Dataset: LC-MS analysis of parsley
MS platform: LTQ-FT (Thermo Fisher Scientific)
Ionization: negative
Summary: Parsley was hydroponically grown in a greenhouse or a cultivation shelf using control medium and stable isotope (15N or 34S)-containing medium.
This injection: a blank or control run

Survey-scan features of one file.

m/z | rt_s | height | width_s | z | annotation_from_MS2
526.2070 | 5969 | 4.4e3 | 14 | - |
690.6452 | 5969 | 3.6e3 | 27 | - |
526.1984 | 5985 | 4.0e3 | 30 | - |
526.1883 | 5999 | 4.5e3 | 32 | - |
613.8829 | 5999 | 3.6e3 | 38 | - |
780.9508 | 6006 | 5.3e3 | 751 | - |
395.3171 | 6006 | 3.8e3 | 218 | - |
591.5727 | 6006 | 3.7e3 | 10 | - |
383.3171 | 6009 | 8.5e3 | 23 | 1 |
480.4420 | 6009 | 6.6e3 | 21 | - |
325.1847 | 6009 | 6.6e3 | 135 | - |
613.8930 | 6009 | 5.9e3 | 18 | - |
830.9478 | 6009 | 5.9e3 | 339 | - |
525.3803 | 6009 | 3.9e3 | 63 | - |
730.9540 | 6012 | 1.0e4 | 631 | 1 |
581.5831 | 6012 | 9.1e3 | 8 | - |
526.1951 | 6012 | 8.6e3 | 10 | - |
650.0047 | 6012 | 8.2e3 | 10 | - |
736.6706 | 6012 | 6.1e3 | 10 | - |
649.9875 | 6012 | 4.7e3 | 8 | - |
409.2626 | 6012 | 3.6e3 | 10 | - |
552.4973 | 6012 | 3.4e3 | 23 | - |
480.4292 | 6012 | 3.4e3 | 26 | - |
339.2909 | 6014 | 6.1e3 | 13 | - |
995.9417 | 6014 | 4.0e3 | 192 | - |
894.9443 | 6017 | 9.2e3 | 296 | - |
844.9477 | 6017 | 7.7e3 | 172 | - |
312.2548 | 6017 | 6.4e3 | 13 | - |
413.3277 | 6017 | 3.8e3 | 221 | - |
710.4849 | 6019 | 2.3e4 | 133 | - |
741.4706 | 6019 | 1.6e4 | 1201 | 1 |
613.9086 | 6019 | 6.1e3 | 30 | - |
549.5258 | 6019 | 4.3e3 | 124 | - |
745.4932 | 6019 | 4.1e3 | 65 | - |
794.9503 | 6022 | 9.2e3 | 130 | 1 |
408.2690 | 6022 | 5.8e3 | 25 | - |
581.6270 | 6022 | 4.5e3 | 13 | - |
926.9516 | 6022 | 3.5e3 | 63 | - |
804.5063 | 6024 | 9.5e3 | 162 | - |
297.2439 | 6024 | 5.3e3 | 50 | - |
585.4378 | 6024 | 3.3e3 | 35 | - |
467.2328 | 6027 | 8.0e3 | 221 | - |
1078.7680 | 6027 | 6.3e3 | 85 | - |
744.4897 | 6029 | 1.5e4 | 1426 | - |
683.4658 | 6032 | 1.4e4 | 105 | - |
581.5902 | 6032 | 1.0e4 | 25 | - |
526.2041 | 6032 | 1.0e4 | 30 | - |
409.2689 | 6032 | 3.9e3 | 30 | - |
581.5760 | 6034 | 7.6e3 | 22 | - |
649.9994 | 6034 | 7.4e3 | 12 | - |
526.1925 | 6034 | 7.3e3 | 12 | - |
444.2458 | 6034 | 3.4e3 | 28 | - |
470.2167 | 6034 | 3.4e3 | 161 | - |
620.5015 | 6037 | 2.0e4 | 15 | 1 |
711.4881 | 6037 | 5.8e3 | 68 | - |
469.3540 | 6037 | 4.2e3 | 57 | - |
526.2104 | 6039 | 9.0e3 | 17 | - |
684.4692 | 6039 | 5.7e3 | 123 | - |
519.2584 | 6039 | 3.4e3 | 288 | - |
709.4814 | 6042 | 5.9e4 | 135 | - |
480.4574 | 6042 | 7.8e3 | 43 | - |
805.5097 | 6042 | 5.0e3 | 135 | - |
1079.7710 | 6042 | 5.0e3 | 70 | - |
563.8384 | 6042 | 4.9e3 | 301 | - |
425.3278 | 6042 | 3.3e3 | 90 | - |
581.6012 | 6044 | 1.1e4 | 15 | - |
526.2160 | 6044 | 1.0e4 | 15 | - |
650.0240 | 6044 | 9.6e3 | 15 | - |
613.9128 | 6044 | 7.6e3 | 15 | - |
690.6500 | 6044 | 7.4e3 | 25 | - |
736.6918 | 6044 | 7.3e3 | 25 | - |
597.3137 | 6044 | 6.1e3 | 60 | - |
552.5234 | 6044 | 5.7e3 | 47 | - |
1004.5658 | 6044 | 4.8e3 | 30 | - |
409.2787 | 6044 | 4.0e3 | 43 | - |
920.8568 | 6044 | 3.4e3 | 10 | - |
430.2160 | 6044 | 3.4e3 | 17 | - |
480.4526 | 6047 | 6.8e3 | 17 | - |
794.4773 | 6047 | 6.8e3 | 85 | - |
427.3435 | 6047 | 4.6e3 | 45 | - |
694.9570 | 6047 | 4.6e3 | 288 | - |
786.4450 | 6047 | 3.5e3 | 77 | - |
1124.1259 | 6049 | 6.9e3 | 304 | - |
1127.6490 | 6049 | 6.4e3 | 304 | - |
444.2456 | 6049 | 4.5e3 | 42 | - |
784.4485 | 6049 | 4.3e3 | 75 | - |
749.4298 | 6049 | 3.5e3 | 37 | - |
516.9772 | 6052 | 7.4e3 | 309 | - |
581.6167 | 6054 | 1.2e4 | 17 | - |
526.2237 | 6054 | 1.1e4 | 15 | - |
650.0455 | 6054 | 1.0e4 | 25 | - |
736.7061 | 6054 | 8.1e3 | 17 | - |
480.4680 | 6054 | 7.8e3 | 10 | - |
690.6639 | 6054 | 6.9e3 | 20 | - |
442.0300 | 6054 | 6.0e3 | 25 | - |
850.0440 | 6054 | 5.7e3 | 17 | - |
552.5371 | 6054 | 5.4e3 | 15 | - |
841.1337 | 6054 | 4.2e3 | 301 | - |
650.0352 | 6056 | 1.1e4 | 17 | - |
613.9221 | 6056 | 8.5e3 | 17 | - |
552.5300 | 6056 | 6.3e3 | 27 | - |
454.2749 | 6056 | 6.0e3 | 47 | - |
518.8410 | 6056 | 5.2e3 | 301 | - |
285.2074 | 6056 | 4.0e3 | 17 | - |
1227.8196 | 6056 | 3.7e3 | 12 | - |
581.6086 | 6059 | 1.1e4 | 47 | - |
480.4619 | 6059 | 7.8e3 | 30 | - |
439.2842 | 6059 | 5.7e3 | 283 | - |
508.1993 | 6059 | 4.5e3 | 130 | - |
409.2841 | 6059 | 4.4e3 | 37 | - |
299.2595 | 6059 | 4.3e3 | 100 | - |
441.2633 | 6059 | 3.4e3 | 75 | - |
338.2704 | 6061 | 5.7e3 | 15 | - |
581.6335 | 6064 | 6.5e3 | 20 | - |
408.2688 | 6064 | 6.3e3 | 42 | - |
425.2584 | 6064 | 5.9e3 | 65 | - |
530.9679 | 6064 | 5.1e3 | 17 | - |
480.4945 | 6064 | 4.0e3 | 120 | - |
271.2283 | 6066 | 1.5e4 | 20 | 1 | C16H31O3-
650.0243 | 6066 | 9.3e3 | 20 | - |
959.6881 | 6066 | 7.5e3 | 301 | - |
679.5002 | 6066 | 3.3e3 | 12 | - |
614.7447 | 6069 | 9.0e3 | 301 | - |
561.2000 | 6069 | 6.5e3 | 304 | - |
847.0747 | 6069 | 5.0e3 | 301 | - |
409.2706 | 6069 | 4.3e3 | 17 | - |
519.5903 | 6069 | 4.2e3 | 301 | - |
381.0459 | 6069 | 3.8e3 | 15 | - |
493.3906 | 6069 | 3.4e3 | 65 | - |
650.0121 | 6071 | 1.1e4 | 15 | - |
480.4470 | 6071 | 8.5e3 | 12 | - |
850.0210 | 6071 | 6.2e3 | 15 | - |
442.0153 | 6071 | 4.8e3 | 12 | - |
777.4683 | 6071 | 3.6e3 | 77 | - |
655.4220 | 6074 | 1.0e4 | 12 | - |
526.2077 | 6074 | 9.9e3 | 25 | - |
930.9421 | 6074 | 6.8e3 | 180 | - |
408.2687 | 6074 | 5.4e3 | 30 | - |
513.2386 | 6074 | 4.2e3 | 30 | - |
541.4113 | 6074 | 3.7e3 | 35 | - |
839.1719 | 6076 | 5.1e3 | 301 | - |
705.4504 | 6076 | 4.7e3 | 67 | - |
526.2254 | 6079 | 1.0e4 | 15 | - |
650.0347 | 6079 | 1.0e4 | 20 | - |
613.9230 | 6079 | 7.6e3 | 17 | - |
690.6562 | 6079 | 6.9e3 | 82 | - |
711.4880 | 6079 | 3.9e3 | 125 | - |
569.4065 | 6079 | 3.6e3 | 122 | - |
430.2164 | 6079 | 3.3e3 | 20 | - |
581.6209 | 6081 | 1.1e4 | 12 | - |
650.0461 | 6081 | 1.0e4 | 15 | - |
750.2108 | 6081 | 8.9e3 | 304 | - |
1381.2997 | 6081 | 7.3e3 | 12 | - |
481.1375 | 6081 | 6.3e3 | 304 | - |
511.4011 | 6081 | 5.5e3 | 117 | - |
454.2748 | 6081 | 5.2e3 | 25 | - |
1004.5985 | 6081 | 4.7e3 | 20 | - |
1227.8297 | 6081 | 4.2e3 | 12 | - |
926.9504 | 6081 | 4.0e3 | 10 | - |
340.2036 | 6081 | 3.9e3 | 35 | - |
1117.7544 | 6081 | 3.5e3 | 122 | - |
595.5311 | 6081 | 3.4e3 | 137 | - |
1105.0569 | 6084 | 7.1e3 | 20 | - |
560.3260 | 6084 | 6.5e3 | 304 | - |
412.3075 | 6084 | 5.5e3 | 12 | - |
581.6353 | 6084 | 5.2e3 | 15 | - |
518.0940 | 6084 | 4.3e3 | 301 | - |
480.4817 | 6084 | 4.3e3 | 15 | - |
529.3179 | 6084 | 4.0e3 | 17 | - |
650.0629 | 6084 | 4.0e3 | 15 | - |
593.5156 | 6084 | 4.0e3 | 152 | - |
482.4282 | 6084 | 3.6e3 | 62 | - |
623.4533 | 6084 | 3.6e3 | 17 | - |
920.8857 | 6084 | 3.5e3 | 15 | - |
397.3328 | 6086 | 6.6e3 | 72 | - |
453.3591 | 6086 | 5.3e3 | 75 | - |
423.3486 | 6086 | 4.1e3 | 25 | - |
497.3854 | 6086 | 4.1e3 | 104 | - |
355.2857 | 6086 | 4.0e3 | 27 | - |
621.5830 | 6086 | 3.4e3 | 67 | - |
407.2659 | 6089 | 3.4e4 | 258 | - |
581.6082 | 6089 | 8.2e3 | 10 | - |
411.3484 | 6089 | 6.6e3 | 27 | - |
507.4790 | 6089 | 3.8e3 | 82 | - |
454.2745 | 6091 | 4.7e3 | 20 | - |
641.4642 | 6091 | 3.5e3 | 70 | - |
597.4377 | 6096 | 4.0e3 | 149 | - |
339.2004 | 6099 | 1.7e4 | 129 | - |
480.4494 | 6099 | 6.3e3 | 15 | - |
523.4011 | 6099 | 4.0e3 | 119 | - |
687.5593 | 6099 | 3.9e3 | 18 | - |
525.3806 | 6099 | 3.7e3 | 37 | - |
409.3328 | 6101 | 1.0e4 | 27 | - |
634.5174 | 6101 | 4.0e3 | 12 | - |
1111.9074 | 6101 | 3.6e3 | 15 | - |
920.8459 | 6101 | 3.3e3 | 40 | - |
526.2124 | 6104 | 9.0e3 | 32 | - |
408.2692 | 6104 | 7.1e3 | 35 | - |
473.2832 | 6104 | 5.7e3 | 109 | 1 |
483.3699 | 6104 | 5.7e3 | 17 | - |
